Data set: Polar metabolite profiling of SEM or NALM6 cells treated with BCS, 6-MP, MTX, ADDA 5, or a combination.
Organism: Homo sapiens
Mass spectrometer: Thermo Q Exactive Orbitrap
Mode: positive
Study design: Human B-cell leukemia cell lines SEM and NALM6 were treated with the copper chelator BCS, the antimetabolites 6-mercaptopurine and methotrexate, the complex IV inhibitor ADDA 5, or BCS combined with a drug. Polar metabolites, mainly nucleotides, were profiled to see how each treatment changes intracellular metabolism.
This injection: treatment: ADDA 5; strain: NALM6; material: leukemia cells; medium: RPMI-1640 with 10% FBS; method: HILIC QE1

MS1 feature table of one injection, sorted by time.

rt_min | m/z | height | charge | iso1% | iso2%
11.53 | 91.724 | 2.9e4 | - | - | -
11.53 | 119.060 | 2.9e4 | - | - | -
11.55 | 384.076 | 1.1e5 | - | - | -
11.55 | 108.044 | 8.2e4 | - | - | -
11.55 | 190.107 | 3.9e4 | - | - | -
11.55 | 381.049 | 3.5e4 | - | - | -
11.58 | 502.001 | 6.0e5 | 1 | 12 | -
11.58 | 547.971 | 3.3e5 | 1 | 26 | 13
11.58 | 506.958 | 2.6e5 | - | - | -
11.58 | 506.942 | 2.3e5 | - | - | -
11.58 | 320.060 | 1.8e5 | - | - | -
11.58 | 444.031 | 1.2e5 | - | - | -
11.58 | 523.971 | 9.2e4 | - | - | -
11.58 | 416.985 | 7.9e4 | - | - | -
11.58 | 524.954 | 7.3e4 | - | - | -
11.58 | 579.920 | 6.5e4 | - | - | -
11.58 | 439.223 | 5.1e4 | - | - | -
11.58 | 485.219 | 4.7e4 | - | - | -
11.58 | 552.001 | 3.8e4 | - | - | -
11.58 | 546.047 | 3.6e4 | - | - | -
11.58 | 198.017 | 3.5e4 | - | - | -
11.58 | 227.066 | 3.0e4 | - | - | -
11.58 | 123.100 | 3.0e4 | - | - | -
11.58 | 156.149 | 3.0e4 | - | - | -
11.58 | 192.138 | 2.9e4 | - | - | -
11.61 | 528.940 | 7.1e4 | - | - | -
11.61 | 405.009 | 6.8e4 | - | - | -
11.61 | 127.058 | 5.2e4 | - | - | -
11.61 | 178.159 | 4.5e4 | - | - | -
11.61 | 536.006 | 4.1e4 | - | - | -
11.61 | 356.082 | 4.0e4 | - | - | -
11.61 | 132.102 | 3.7e4 | - | - | -
11.63 | 221.055 | 4.2e4 | - | - | -
11.63 | 297.056 | 4.1e4 | - | - | -
11.63 | 100.076 | 3.9e4 | - | - | -
11.63 | 157.060 | 3.9e4 | - | - | -
11.63 | 143.081 | 3.8e4 | - | - | -
11.63 | 192.050 | 3.6e4 | - | - | -
11.63 | 236.998 | 3.6e4 | - | - | -
11.63 | 329.005 | 3.5e4 | - | - | -
11.63 | 202.143 | 3.4e4 | - | - | -
11.66 | 117.066 | 5.6e4 | - | - | -
11.66 | 124.101 | 5.3e4 | - | - | -
11.66 | 100.039 | 4.6e4 | - | - | -
11.66 | 258.916 | 4.3e4 | - | - | -
11.66 | 176.994 | 4.3e4 | - | - | -
11.66 | 72.044 | 3.8e4 | - | - | -
11.69 | 206.083 | 5.0e5 | - | - | -
11.69 | 124.050 | 2.8e5 | - | - | -
11.69 | 76.039 | 2.7e5 | - | - | -
11.69 | 124.094 | 2.4e5 | - | - | -
11.69 | 123.079 | 9.5e4 | - | - | -
11.69 | 367.151 | 9.1e4 | - | - | -
11.69 | 141.051 | 8.9e4 | - | - | -
11.69 | 139.988 | 6.5e4 | - | - | -
11.69 | 310.008 | 5.8e4 | - | - | -
11.69 | 123.447 | 5.5e4 | - | - | -
11.69 | 169.060 | 5.2e4 | - | - | -
11.69 | 224.055 | 5.0e4 | - | - | -
11.69 | 97.039 | 4.8e4 | - | - | -
11.69 | 363.066 | 4.6e4 | - | - | -
11.69 | 152.056 | 4.5e4 | - | - | -
11.69 | 323.015 | 4.4e4 | - | - | -
11.69 | 87.055 | 4.2e4 | - | - | -
11.69 | 331.006 | 4.1e4 | - | - | -
11.69 | 184.006 | 4.1e4 | - | - | -
11.69 | 163.132 | 3.9e4 | - | - | -
11.69 | 396.998 | 3.8e4 | - | - | -
11.69 | 338.071 | 3.7e4 | - | - | -
11.69 | 88.021 | 3.5e4 | - | - | -
11.69 | 204.086 | 3.3e4 | - | - | -
11.69 | 198.185 | 3.0e4 | - | - | -
11.72 | 417.969 | 2.6e5 | - | - | -
11.72 | 602.019 | 1.1e5 | - | - | -
11.72 | 439.938 | 1.0e5 | - | - | -
11.72 | 361.039 | 8.5e4 | - | - | -
11.72 | 283.063 | 7.8e4 | - | - | -
11.72 | 439.951 | 6.3e4 | - | - | -
11.72 | 383.021 | 5.6e4 | - | - | -
11.72 | 119.081 | 4.8e4 | - | - | -
11.72 | 302.247 | 3.9e4 | - | - | -
11.72 | 98.060 | 3.9e4 | - | - | -
11.72 | 462.361 | 3.8e4 | - | - | -
11.72 | 279.101 | 3.6e4 | - | - | -
11.72 | 368.164 | 3.6e4 | - | - | -
11.72 | 254.120 | 3.5e4 | - | - | -
11.72 | 314.964 | 3.5e4 | - | - | -
11.72 | 227.175 | 3.0e4 | - | - | -
11.72 | 266.087 | 3.0e4 | - | - | -
11.74 | 242.174 | 3.3e4 | - | - | -
11.74 | 278.120 | 3.0e4 | - | - | -
11.77 | 322.992 | 1.0e5 | - | - | -
11.77 | 606.084 | 9.2e4 | - | - | -
11.77 | 525.280 | 5.7e4 | - | - | -
11.77 | 95.060 | 5.3e4 | - | - | -
11.77 | 286.248 | 5.0e4 | - | - | -
11.77 | 112.095 | 4.3e4 | - | - | -
11.77 | 227.183 | 4.0e4 | - | - | -
11.77 | 362.984 | 4.0e4 | - | - | -
11.77 | 112.075 | 3.7e4 | - | - | -
11.77 | 170.044 | 3.3e4 | - | - | -
11.80 | 208.045 | 1.5e5 | - | - | -
11.80 | 124.049 | 1.5e5 | - | - | -
11.80 | 255.043 | 8.8e4 | - | - | -
11.80 | 341.003 | 6.3e4 | - | - | -
11.80 | 168.011 | 4.3e4 | - | - | -
11.80 | 168.029 | 4.0e4 | - | - | -
11.80 | 192.076 | 3.7e4 | - | - | -
11.80 | 209.055 | 3.7e4 | - | - | -
11.80 | 123.091 | 3.6e4 | - | - | -
11.80 | 378.066 | 3.4e4 | - | - | -
11.82 | 828.422 | 1.3e5 | - | - | -
11.82 | 200.128 | 3.6e4 | - | - | -
11.82 | 150.018 | 3.3e4 | - | - | -
11.91 | 828.255 | 1.4e5 | - | - | -
11.91 | 505.974 | 6.8e4 | - | - | -
11.91 | 320.000 | 4.8e4 | - | - | -
11.91 | 445.176 | 4.7e4 | - | - | -
11.91 | 304.023 | 4.3e4 | - | - | -
11.91 | 162.069 | 3.9e4 | - | - | -
11.91 | 194.084 | 3.8e4 | - | - | -
11.91 | 428.083 | 3.8e4 | - | - | -
11.91 | 419.112 | 3.6e4 | - | - | -
11.91 | 362.037 | 3.5e4 | - | - | -
11.91 | 322.033 | 3.0e4 | - | - | -
11.91 | 421.334 | 3.0e4 | - | - | -
11.93 | 483.991 | 5.3e5 | 1 | 11 | -
11.93 | 75.055 | 2.5e5 | - | - | -
11.93 | 284.069 | 1.7e5 | - | - | -
11.93 | 243.965 | 1.2e5 | - | - | -
11.93 | 118.079 | 9.7e4 | - | - | -
11.93 | 505.959 | 7.8e4 | - | - | -
11.93 | 241.027 | 7.7e4 | - | - | -
11.93 | 440.942 | 4.8e4 | - | - | -
11.93 | 248.039 | 4.2e4 | - | - | -
11.93 | 345.050 | 4.0e4 | - | - | -
11.93 | 457.290 | 3.7e4 | - | - | -
11.93 | 404.024 | 3.6e4 | - | - | -
11.93 | 502.243 | 3.5e4 | - | - | -
11.93 | 396.998 | 3.1e4 | - | - | -
11.93 | 369.038 | 3.0e4 | - | - | -
11.96 | 176.139 | 1.5e5 | - | - | -
11.96 | 188.175 | 8.7e4 | - | - | -
11.96 | 830.753 | 5.3e4 | - | - | -
11.96 | 110.071 | 4.5e4 | - | - | -
11.96 | 136.075 | 3.8e4 | - | - | -
11.96 | 101.066 | 3.7e4 | - | - | -
11.96 | 175.180 | 3.6e4 | - | - | -
11.96 | 123.100 | 3.5e4 | - | - | -
11.96 | 284.991 | 3.3e4 | - | - | -
11.96 | 313.117 | 3.3e4 | - | - | -
11.96 | 125.107 | 3.2e4 | - | - | -
11.96 | 568.031 | 3.1e4 | - | - | -
11.99 | 827.753 | 4.8e4 | - | - | -
11.99 | 302.244 | 3.7e4 | - | - | -
11.99 | 300.216 | 2.9e4 | - | - | -
12.02 | 573.047 | 7.6e4 | - | - | -
12.02 | 189.159 | 4.2e4 | - | - | -
12.02 | 712.218 | 3.8e4 | - | - | -
12.02 | 471.269 | 3.1e4 | - | - | -
12.04 | 480.098 | 1.1e5 | - | - | -
12.04 | 402.087 | 7.5e4 | - | - | -
12.04 | 407.042 | 6.6e4 | - | - | -
12.04 | 463.070 | 4.9e4 | - | - | -
12.04 | 621.442 | 4.5e4 | - | - | -
12.13 | 306.092 | 1.9e5 | - | - | -
12.13 | 328.074 | 1.6e5 | - | - | -
12.13 | 640.044 | 1.1e5 | - | - | -
12.13 | 119.085 | 1.1e5 | - | - | -
12.13 | 263.087 | 9.7e4 | - | - | -
12.13 | 407.985 | 9.1e4 | - | - | -
12.13 | 485.053 | 5.5e4 | - | - | -
12.13 | 412.940 | 4.7e4 | - | - | -
12.13 | 381.049 | 3.4e4 | - | - | -
12.13 | 307.266 | 3.3e4 | - | - | -
12.13 | 286.097 | 3.1e4 | - | - | -
12.13 | 124.061 | 3.0e4 | - | - | -
12.13 | 164.034 | 2.8e4 | - | - | -
12.15 | 76.039 | 1.8e5 | - | - | -
12.15 | 279.101 | 3.4e4 | - | - | -
12.15 | 176.081 | 2.9e4 | - | - | -
12.15 | 202.143 | 2.9e4 | - | - | -
12.18 | 453.954 | 3.8e4 | - | - | -
12.18 | 89.071 | 3.7e4 | - | - | -
12.18 | 103.086 | 3.1e4 | - | - | -
12.18 | 124.111 | 3.0e4 | - | - | -
12.24 | 124.095 | 1.5e5 | - | - | -
12.24 | 119.085 | 1.1e5 | - | - | -
12.24 | 369.249 | 8.3e4 | - | - | -
12.24 | 133.097 | 5.9e4 | - | - | -
12.24 | 403.118 | 4.0e4 | - | - | -
12.24 | 428.036 | 3.6e4 | - | - | -
12.24 | 536.005 | 3.0e4 | - | - | -
12.24 | 193.143 | 3.0e4 | - | - | -
12.26 | 125.084 | 6.5e5 | - | - | -
12.26 | 100.063 | 6.2e5 | - | - | -
12.26 | 424.101 | 5.6e4 | - | - | -
12.26 | 184.943 | 4.1e4 | - | - | -
12.26 | 278.120 | 3.4e4 | - | - | -
12.26 | 374.362 | 3.2e4 | - | - | -
